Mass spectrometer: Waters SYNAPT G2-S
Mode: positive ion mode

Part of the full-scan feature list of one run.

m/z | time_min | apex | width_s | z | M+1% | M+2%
130.968 | 0.29 | 5.9e2 | 19 | - | - | -
402.809 | 0.43 | 9.8e1 | 16 | - | - | -
244.080 | 0.76 | 2.3e3 | 12 | - | - | -
332.095 | 0.76 | 1.6e3 | 32 | - | - | -
114.055 | 0.84 | 2.0e3 | 20 | - | - | -
155.082 | 0.84 | 1.9e3 | 17 | - | - | -
126.092 | 0.84 | 1.8e3 | 13 | - | - | -
189.123 | 0.84 | 1.7e3 | 17 | - | - | -
114.092 | 0.84 | 1.4e3 | 17 | - | - | -
211.143 | 0.84 | 1.3e3 | 33 | - | - | -
159.077 | 0.84 | 1.2e3 | 20 | - | - | -
200.128 | 0.84 | 1.2e3 | 33 | - | - | -
179.045 | 0.84 | 9.0e2 | 28 | - | - | -
142.939 | 0.90 | 1.9e3 | 17 | - | - | -
145.966 | 0.98 | 7.9e2 | 20 | - | - | -
157.047 | 0.98 | 7.8e2 | 32 | - | - | -
101.977 | 0.98 | 6.9e2 | 20 | - | - | -
242.982 | 0.98 | 6.3e2 | 28 | - | - | -
199.961 | 0.98 | 4.7e2 | 16 | - | - | -
157.014 | 1.04 | 2.1e3 | 16 | - | - | -
230.187 | 1.04 | 1.8e3 | 20 | - | - | -
197.006 | 1.04 | 1.5e3 | 20 | - | - | -
158.093 | 1.04 | 1.4e3 | 24 | - | - | -
269.111 | 1.04 | 1.3e3 | 23 | - | - | -
163.087 | 1.04 | 1.2e3 | 20 | - | - | -
353.085 | 1.04 | 1.2e3 | 16 | - | - | -
168.029 | 1.04 | 1.1e3 | 16 | - | - | -
173.961 | 1.04 | 9.1e2 | 20 | - | - | -
272.110 | 1.04 | 8.1e2 | 15 | - | - | -
261.989 | 1.04 | 8.0e2 | 16 | - | - | -
236.017 | 1.04 | 7.5e2 | 20 | - | - | -
155.951 | 1.04 | 4.5e2 | 28 | - | - | -
182.118 | 1.04 | 4.1e2 | 15 | - | - | -
189.008 | 1.04 | 3.7e2 | 35 | - | - | -
135.092 | 1.04 | 3.5e2 | 25 | - | - | -
367.063 | 1.10 | 2.2e3 | 25 | - | - | -
383.095 | 1.10 | 2.2e3 | 15 | - | - | -
276.072 | 1.10 | 1.6e3 | 28 | - | - | -
230.102 | 1.10 | 1.5e3 | 28 | - | - | -
124.992 | 1.10 | 1.1e3 | 15 | - | - | -
121.076 | 1.10 | 4.6e2 | 25 | - | - | -
288.088 | 1.10 | 3.5e2 | 23 | - | - | -
168.089 | 1.10 | 3.1e2 | 28 | - | - | -
274.164 | 1.17 | 5.2e2 | 21 | - | - | -
281.074 | 1.17 | 4.7e2 | 16 | - | - | -
181.012 | 1.17 | 4.0e2 | 16 | - | - | -
288.121 | 1.23 | 1.9e3 | 24 | 1 | 23 | -
384.187 | 1.23 | 1.3e3 | 40 | - | - | -
171.027 | 1.23 | 1.2e3 | 21 | - | - | -
167.081 | 1.23 | 1.1e3 | 21 | - | - | -
191.037 | 1.23 | 1.0e3 | 16 | - | - | -
222.038 | 1.23 | 9.1e2 | 16 | - | - | -
335.112 | 1.23 | 3.0e2 | 28 | - | - | -
129.055 | 1.31 | 2.1e3 | 16 | - | - | -
164.108 | 1.31 | 2.0e3 | 16 | - | - | -
300.107 | 1.31 | 1.4e3 | 12 | - | - | -
185.093 | 1.31 | 1.4e3 | 20 | - | - | -
137.988 | 1.31 | 1.1e3 | 56 | - | - | -
273.059 | 1.31 | 8.1e2 | 28 | - | - | -
242.102 | 1.31 | 6.4e2 | 28 | - | - | -
303.986 | 1.31 | 6.2e2 | 33 | - | - | -
287.098 | 1.31 | 6.0e2 | 36 | - | - | -
229.066 | 1.31 | 4.7e2 | 28 | - | - | -
242.011 | 1.31 | 3.8e2 | 20 | - | - | -
136.932 | 1.37 | 2.2e3 | 56 | - | - | -
156.138 | 1.37 | 2.0e3 | 16 | - | - | -
104.071 | 1.37 | 1.7e3 | 16 | - | - | -
143.082 | 1.37 | 1.2e3 | 24 | - | - | -
300.051 | 1.37 | 6.9e2 | 20 | - | - | -
380.088 | 1.37 | 4.8e2 | 40 | - | - | -
144.993 | 1.37 | 4.4e2 | 36 | - | - | -
125.987 | 1.37 | 4.0e2 | 36 | - | - | -
401.068 | 1.37 | 4.0e2 | 40 | - | - | -
261.098 | 1.45 | 1.5e3 | 15 | - | - | -
235.049 | 1.45 | 8.6e2 | 12 | - | - | -
186.056 | 1.45 | 7.7e2 | 15 | - | - | -
117.935 | 1.45 | 3.6e2 | 31 | - | - | -
301.050 | 1.45 | 3.1e2 | 16 | - | - | -
365.045 | 1.50 | 2.1e3 | 16 | - | - | -
187.108 | 1.50 | 1.4e3 | 24 | - | - | -
148.040 | 1.50 | 1.4e3 | 28 | - | - | -
341.047 | 1.50 | 1.3e3 | 20 | - | - | -
167.087 | 1.50 | 1.2e3 | 28 | - | - | -
250.958 | 1.50 | 1.0e3 | 15 | - | - | -
413.264 | 1.50 | 9.4e2 | 28 | - | - | -
157.098 | 1.50 | 8.7e2 | 12 | - | - | -
151.923 | 1.50 | 5.4e2 | 31 | - | - | -
159.957 | 1.50 | 5.2e2 | 36 | - | - | -
112.957 | 1.50 | 4.3e2 | 24 | - | - | -
443.187 | 1.50 | 3.4e2 | 23 | - | - | -
279.094 | 1.56 | 2.1e3 | 28 | - | - | -
251.136 | 1.56 | 1.8e3 | 24 | - | - | -
167.032 | 1.56 | 1.8e3 | 16 | - | - | -
121.065 | 1.56 | 1.7e3 | 44 | - | - | -
243.084 | 1.56 | 1.5e3 | 23 | - | - | -
254.045 | 1.56 | 1.4e3 | 12 | - | - | -
155.082 | 1.56 | 1.4e3 | 16 | - | - | -
243.074 | 1.56 | 1.2e3 | 16 | - | - | -
195.912 | 1.56 | 1.0e3 | 36 | - | - | -
293.074 | 1.64 | 2.2e3 | 12 | - | - | -
